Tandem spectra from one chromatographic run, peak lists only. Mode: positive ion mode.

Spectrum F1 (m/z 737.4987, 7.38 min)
119.100:7 183.948:5 253.227:5 275.000:5 308.866:5 313.249:5 371.162:6 383.220:6 452.002:5 519.032:6 545.669:5 609.088:5 620.712:5 676.009:7 687.224:6 696.988:6 735.670:5 737.501:100

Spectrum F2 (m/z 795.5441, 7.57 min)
117.093:4 172.110:4 173.092:5 203.059:4 238.848:5 324.222:4 355.148:4 423.888:4 488.069:4 539.349:4 547.468:4 612.174:4 617.023:5 638.354:4 643.099:5 712.011:5 772.886:4 795.541:100

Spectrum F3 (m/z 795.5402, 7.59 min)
135.001:11 158.916:11 175.946:15 214.947:11 339.031:9 350.849:11 364.996:10 429.018:11 520.188:10 576.881:10 603.602:10 611.721:11 659.010:10 661.032:10 674.987:9 730.015:10 753.347:10 795.542:100

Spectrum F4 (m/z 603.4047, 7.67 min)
107.058:8 117.079:9 163.111:10 174.880:9 212.995:10 216.920:9 238.065:8 277.214:8 302.970:8 311.247:8 321.026:8 331.207:11 339.346:11 374.899:8 386.007:9 399.043:8 601.371:8 603.404:100

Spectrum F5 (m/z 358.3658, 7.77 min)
78.928:10 84.083:14 105.035:11 106.087:16 111.075:12 154.166:9 189.126:8 223.895:10 230.988:11 243.104:9 254.266:9 287.943:8 307.237:9 314.341:13 339.251:8 340.354:15 349.807:10 358.367:100

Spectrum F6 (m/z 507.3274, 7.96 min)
111.043:9 127.037:18 128.044:7 143.071:5 150.974:5 162.054:5 163.050:5 171.064:6 211.018:5 243.125:6 306.840:6 322.053:4 325.096:6 355.211:5 369.033:5 383.119:5 505.322:11 507.328:100

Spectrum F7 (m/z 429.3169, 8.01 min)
80.952:3 97.066:3 98.902:3 109.108:3 119.090:4 149.096:4 162.049:5 193.113:4 197.226:4 200.208:4 226.951:3 252.273:4 311.293:21 311.352:3 312.295:6 330.216:4 362.188:4 429.317:100

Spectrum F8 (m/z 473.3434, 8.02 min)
80.947:7 117.094:7 122.067:7 174.048:7 201.134:6 211.062:8 225.838:6 244.078:7 248.245:7 264.126:9 308.105:9 311.297:7 370.180:7 410.469:7 411.259:6 413.265:7 414.264:7 473.344:100

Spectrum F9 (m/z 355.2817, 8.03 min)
100.075:7 120.094:7 160.980:11 172.094:9 189.191:6 209.920:7 214.111:6 226.927:6 229.019:8 229.748:7 230.140:8 245.235:9 248.207:7 254.136:7 337.375:9 353.098:7 353.259:7 355.280:100

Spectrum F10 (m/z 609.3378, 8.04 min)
95.084:1 115.858:1 124.085:1 133.064:2 190.117:2 198.857:1 212.112:1 233.199:1 343.231:2 464.946:1 495.320:2 574.907:1 605.415:2 606.420:4 607.408:2 607.455:1 607.648:1 609.339:100

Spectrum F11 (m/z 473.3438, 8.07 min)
89.063:11 99.988:11 119.092:10 121.063:13 133.084:11 152.048:14 153.008:10 159.111:10 188.099:9 210.052:10 233.126:10 240.922:11 249.063:11 295.019:10 353.266:11 357.143:11 397.167:11 473.346:100

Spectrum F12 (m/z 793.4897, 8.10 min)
107.969:7 117.055:6 210.969:5 218.831:6 271.144:5 304.990:5 340.926:5 355.837:6 385.180:6 506.071:5 535.731:5 547.281:5 587.230:5 690.909:6 747.438:7 747.482:5 775.568:6 793.493:100

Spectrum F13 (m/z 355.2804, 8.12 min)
83.043:8 97.050:7 99.088:6 113.061:6 117.072:11 134.047:6 147.101:6 148.085:6 164.926:7 174.990:5 179.029:7 226.215:7 226.957:7 230.158:6 231.118:7 256.172:5 353.376:6 355.280:100

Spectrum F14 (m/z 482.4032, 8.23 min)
65.954:9 89.060:15 90.921:9 149.050:9 167.058:13 223.064:51 224.063:18 225.043:62 226.041:11 227.032:17 281.053:21 282.051:14 283.040:10 286.111:10 299.062:100 300.062:19 301.059:14 357.066:11

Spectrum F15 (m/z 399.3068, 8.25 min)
76.934:11 115.965:8 117.967:9 133.980:7 138.912:7 148.934:7 164.926:8 217.111:10 224.964:9 231.091:8 245.979:8 264.922:8 297.764:8 309.942:8 311.282:8 379.314:9 382.963:8 399.306:100

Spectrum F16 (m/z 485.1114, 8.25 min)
115.969:36 116.975:40 147.084:40 170.063:41 184.891:46 186.113:35 203.070:47 207.946:37 227.047:40 228.046:41 242.840:36 274.088:47 279.057:38 357.063:41 364.940:41 385.305:41 413.989:36 485.107:100

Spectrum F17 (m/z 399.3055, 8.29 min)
109.108:14 116.975:10 116.993:7 118.973:9 123.053:7 133.971:8 140.960:7 142.935:9 190.067:11 192.015:9 222.152:11 244.920:8 246.918:8 248.978:8 256.827:8 261.114:9 394.952:8 399.305:100

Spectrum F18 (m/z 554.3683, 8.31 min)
87.047:11 111.119:9 115.074:8 133.096:13 166.922:10 177.106:9 183.951:8 232.910:9 246.906:9 252.134:10 271.151:9 291.218:8 326.237:10 331.210:17 389.248:10 413.216:8 551.635:9 554.367:100

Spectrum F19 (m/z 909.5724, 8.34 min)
87.045:8 89.060:10 121.103:7 124.089:7 138.907:7 161.018:8 177.127:7 205.006:10 275.010:8 295.908:8 327.079:8 368.792:9 483.827:7 545.855:9 551.498:8 824.560:10 879.438:7 909.572:100

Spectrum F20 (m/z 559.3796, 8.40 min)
95.100:6 106.026:5 109.133:5 118.096:5 126.059:7 183.068:6 184.888:5 198.860:5 228.974:6 245.166:5 268.871:5 287.279:5 334.057:5 381.327:5 513.387:5 515.310:5 557.362:5 559.379:100

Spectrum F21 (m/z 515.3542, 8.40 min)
115.076:3 124.114:3 158.964:3 159.066:4 164.954:3 169.093:3 183.062:3 198.857:3 210.049:3 233.964:3 247.156:3 256.264:4 260.030:3 264.964:3 364.040:3 425.769:3 512.497:6 515.355:100

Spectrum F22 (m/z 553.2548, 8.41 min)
89.068:4 133.086:5 161.088:3 166.084:3 169.121:3 177.114:4 212.100:3 218.144:4 226.948:3 230.143:3 293.134:3 311.264:3 363.210:3 419.185:9 420.182:4 550.624:3 551.637:3 553.255:100

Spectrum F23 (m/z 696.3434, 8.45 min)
147.119:9 283.176:6 299.303:6 391.153:6 393.084:18 393.127:10 469.116:10 525.177:21 525.226:9 581.241:100 582.243:38 583.253:7 637.304:81 638.309:34 639.307:10 659.284:94 659.371:11 660.278:8

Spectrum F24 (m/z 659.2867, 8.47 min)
136.062:6 148.125:3 151.086:2 215.142:2 226.996:2 242.280:3 300.797:3 338.976:3 399.242:3 459.292:3 462.963:3 463.092:2 464.706:2 582.248:5 583.248:8 584.008:2 639.305:3 659.287:100

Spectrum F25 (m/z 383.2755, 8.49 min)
109.100:6 113.018:8 119.081:6 135.976:8 186.133:7 198.860:7 203.067:8 216.140:7 235.191:8 257.220:6 259.872:6 261.149:6 299.128:7 315.021:6 322.039:7 339.375:6 381.300:7 383.276:100

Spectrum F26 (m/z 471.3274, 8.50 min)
145.816:6 150.976:9 163.111:8 171.014:8 182.015:8 185.012:9 185.088:8 190.978:8 222.007:7 229.004:7 233.074:8 271.121:8 283.080:8 366.723:6 385.196:7 418.930:7 447.433:6 471.330:100

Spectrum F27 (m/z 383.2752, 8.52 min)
84.048:10 86.059:16 100.077:9 111.060:7 123.062:9 140.154:11 157.102:8 159.117:8 184.896:8 221.921:9 237.143:9 242.011:12 273.914:9 301.098:9 324.315:8 355.159:8 381.304:9 383.277:100

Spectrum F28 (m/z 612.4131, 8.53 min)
90.987:3 117.093:6 139.078:3 144.071:4 159.139:4 163.916:4 163.952:4 282.279:4 283.280:3 299.302:4 310.317:5 429.279:4 447.300:4 487.334:4 506.331:4 609.336:11 610.345:5 612.413:100

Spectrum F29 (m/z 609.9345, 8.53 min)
117.092:89 163.035:53 186.117:56 233.177:92 281.304:83 283.260:68 286.310:62 287.010:53 309.322:71 310.304:59 311.295:82 331.207:72 336.995:57 371.239:65 389.248:100 505.336:57 563.375:65 574.225:54

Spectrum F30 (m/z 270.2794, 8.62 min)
98.109:8 102.108:9 112.121:10 125.035:10 138.912:8 148.086:9 149.082:8 175.077:9 180.963:7 187.100:7 189.115:9 207.081:9 214.105:8 226.868:7 230.139:21 238.152:8 260.771:9 270.278:100

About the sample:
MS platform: maxis
Preparation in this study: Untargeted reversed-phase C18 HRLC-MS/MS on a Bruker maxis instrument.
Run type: medium control
Medium: CA-MHB
Project: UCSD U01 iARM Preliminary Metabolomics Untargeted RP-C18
